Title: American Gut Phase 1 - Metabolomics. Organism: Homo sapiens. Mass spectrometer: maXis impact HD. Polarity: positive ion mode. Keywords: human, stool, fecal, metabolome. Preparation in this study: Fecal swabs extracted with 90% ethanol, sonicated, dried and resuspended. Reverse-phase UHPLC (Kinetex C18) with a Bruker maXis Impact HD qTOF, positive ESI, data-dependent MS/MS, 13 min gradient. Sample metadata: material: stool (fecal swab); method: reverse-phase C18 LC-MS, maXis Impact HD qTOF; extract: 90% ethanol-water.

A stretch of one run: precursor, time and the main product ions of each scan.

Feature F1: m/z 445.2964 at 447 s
mz,intensity
445.2964,100
177.1104,8
131.0736,6
329.1888,5
443.3283,4
133.0897,3
89.0569,3
353.2079,3
146.0894,3
109.1082,3
157.0974,3
421.2354,3
141.1662,3
281.1532,2
379.2203,2
428.1012,2
240.2684,2
243.1522,2

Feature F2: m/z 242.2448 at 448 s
mz,intensity
242.2428,100
87.1042,28
223.1091,22
149.0591,22
106.9167,17
121.0996,16
184.8860,15
225.2380,15
155.1719,14
175.1225,13
214.8064,13
90.9970,12
118.9411,12
154.0854,10

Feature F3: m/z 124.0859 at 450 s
mz,intensity
124.0863,100
83.0548,1
107.0553,1

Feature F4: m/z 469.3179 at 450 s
mz,intensity
469.3184,100
188.1042,13
342.3002,13
295.1566,12
235.9689,12
273.0080,11
467.2981,11
317.1833,11
211.1411,10
168.0421,9
411.2090,9
141.0911,9
466.5420,8
326.7885,7
141.1267,7
407.2722,6

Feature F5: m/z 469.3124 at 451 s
mz,intensity
469.3163,100
467.3173,10
467.2354,6
465.9254,5
260.1236,5
384.7350,5
115.0402,5
133.0818,4
407.3277,4
205.9447,4
414.3221,4
464.7735,4
227.1988,4
466.2196,4
466.8022,4
205.1882,3
433.3660,3
450.3762,3

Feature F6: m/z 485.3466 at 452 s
mz,intensity
485.3445,100
136.9462,11
336.3351,11
427.3352,11
344.2953,10
259.1289,6
256.2610,6
398.2361,6
86.0946,6
382.2078,4
483.3576,4
205.0904,4
274.2200,4
470.4228,4
207.9639,4
482.7712,4

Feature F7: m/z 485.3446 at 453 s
mz,intensity
485.3468,100
334.2682,3
341.7957,3
427.3021,2
458.2738,2
303.8976,2
407.3303,2
95.0833,2
427.4003,2
482.3418,2
320.1870,1

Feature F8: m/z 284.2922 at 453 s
mz,intensity
284.2919,100
242.2468,9
125.1330,9
161.1125,8
240.2759,7
240.1152,6
216.9232,6
241.8882,6
163.2025,5
187.1505,5
242.8232,5
103.0749,5
109.0997,5
133.0832,5
282.1487,5
116.1117,5

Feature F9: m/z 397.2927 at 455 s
mz,intensity
397.2906,100
376.0374,8
215.9033,7
361.3070,6
222.0853,6
257.1566,5
395.2603,5
176.1490,5
395.3644,5
306.1372,5
292.9653,5
354.2803,5
299.3020,4

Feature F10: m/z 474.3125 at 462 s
mz,intensity
471.3680,100
474.3167,72
472.3677,48
188.1012,13
209.1949,11
98.9829,10
89.0603,10
427.4018,10
99.1075,10
345.2197,9
124.0684,8
396.8915,7
471.2194,7
251.0483,7
139.1458,6
288.2356,6
285.8101,5
375.1924,5

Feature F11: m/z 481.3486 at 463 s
mz,intensity
481.3534,100
87.0420,10
133.0883,10
476.3464,9
199.1189,9
351.2243,8
284.8159,7
423.2648,6
376.9783,6
310.3152,6
350.7758,6
227.1907,5
455.2984,5
478.7342,5
284.1767,5
203.1443,5
339.1437,4
479.3890,4

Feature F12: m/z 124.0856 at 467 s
mz,intensity
124.0858,100
83.0604,4
81.0266,2
84.0558,2
122.0814,1

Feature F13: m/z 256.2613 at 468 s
mz,intensity
256.2618,100
137.0887,10
197.1162,7
239.1451,5
89.0594,5

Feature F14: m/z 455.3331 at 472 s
mz,intensity
455.3313,100
164.9705,8
177.1109,7
195.9392,7
260.0805,7
287.1469,6
437.3795,6
453.3285,6
313.1805,6
85.0269,5
178.9464,5
184.1282,4
283.2829,4
445.2835,4

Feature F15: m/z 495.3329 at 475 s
mz,intensity
495.3295,100
311.2955,27
98.9856,18
133.0853,15
312.3008,11
115.0493,8
493.1832,8
489.3937,8
177.1014,7
301.7201,7
90.9734,6
185.1350,6
187.1092,6
336.2290,6
492.3177,5
493.5247,5
223.1322,5
493.5608,5

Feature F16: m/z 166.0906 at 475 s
mz,intensity
124.0853,100
84.0431,14
125.0866,8
150.1179,7
137.1271,6
149.0702,4

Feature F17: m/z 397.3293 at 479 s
mz,intensity
397.3253,100
352.8458,10
323.9901,8
239.1531,7
351.1713,6
181.9636,6
283.1634,6
282.2798,6
393.8820,5
395.2056,4
395.3685,4
395.4492,4

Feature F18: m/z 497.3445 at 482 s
mz,intensity
497.3462,100
495.3332,1
495.5602,1
175.0892,1
495.3915,1
137.1334,1
358.3038,1
494.8075,1
81.0678,1
311.2805,1
453.3255,1
119.0814,1
160.0266,1
183.1174,1
443.3682,1
461.3921,1
475.3973,1
142.0930,1

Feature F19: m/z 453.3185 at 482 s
mz,intensity
453.3165,100
98.9843,10
451.2106,10
359.1955,5
211.1791,5
326.1057,5
201.9571,4
293.0809,4
329.8145,4
333.1843,3
433.3119,3
325.1922,3
420.3371,3
305.2497,3
177.1104,3
204.9297,3
260.0802,3

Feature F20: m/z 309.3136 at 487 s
mz,intensity
309.3115,100
239.2413,10
95.0783,9
291.3055,9
250.1372,8
152.0089,8
153.1197,8
151.1465,7
110.1028,6
117.0888,6
274.8644,6
97.0982,5
291.1553,5
240.2611,5
268.2994,5
205.0511,4

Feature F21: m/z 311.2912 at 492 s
mz,intensity
311.2933,100
140.1716,11
116.1049,9
271.0939,9
240.2480,8
304.3387,8
93.0680,8
197.0942,8
309.1374,7
165.0893,6
77.0024,5

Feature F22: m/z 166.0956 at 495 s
mz,intensity
166.0958,100
124.0860,86
84.0418,11
137.0792,7
149.0728,7

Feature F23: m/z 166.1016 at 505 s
mz,intensity
124.0869,100
104.1318,8
149.0540,7
84.0424,5
123.0905,5
79.0526,5
121.0097,4
149.0862,4
126.0706,3

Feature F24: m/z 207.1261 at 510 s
mz,intensity
165.1101,100
124.0864,38
148.0841,36
150.0670,23
148.1154,20
149.0729,15
191.1155,15
166.0978,13
191.0749,9
191.1378,9

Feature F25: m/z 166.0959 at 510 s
mz,intensity
166.0972,100
124.0858,74
125.0883,8
83.0577,6
126.0664,5
148.0849,5
149.0224,4
108.0482,4
149.0630,3
122.0592,3

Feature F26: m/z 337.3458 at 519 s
mz,intensity
337.3417,100
213.0562,14
321.3181,14
97.0992,12
97.1162,9
156.1387,9
128.1019,8
198.1771,7
335.2168,7
335.3220,7
88.0714,6
142.1211,6
320.3231,6
204.1024,6
298.3053,5
214.8689,5
109.0995,5
322.3239,5

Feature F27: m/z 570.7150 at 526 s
mz,intensity
568.5557,100
137.1060,65
282.2802,59
152.0056,57
157.0956,43
568.4061,43
81.0319,37
250.1774,36
304.9272,36
200.1226,35
403.1442,33
183.1406,32
295.2814,32
467.7747,32
185.0455,31
261.1976,31
118.0865,30
98.9818,27

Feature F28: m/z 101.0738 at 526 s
mz,intensity
101.0703,100
100.0736,38

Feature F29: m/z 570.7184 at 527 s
mz,intensity
570.7181,100
568.5601,61
558.6720,17
550.5503,15
150.0952,14
175.1355,14
567.5900,14
305.8769,13
152.0052,13
211.1150,13
567.3865,13
287.1467,12
282.2800,12
506.3038,12
525.4016,12
279.2921,12
545.3905,12
99.0814,11

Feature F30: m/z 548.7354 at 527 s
mz,intensity
175.1320,100
117.0897,80
204.1542,25
545.3713,25
233.1703,22
146.1106,16
349.2554,14
291.2155,14
118.0935,12
108.0913,12
546.3918,12
545.8937,11
99.0822,10
116.9396,10
468.1898,10
137.1124,9
545.4221,9
206.1329,8
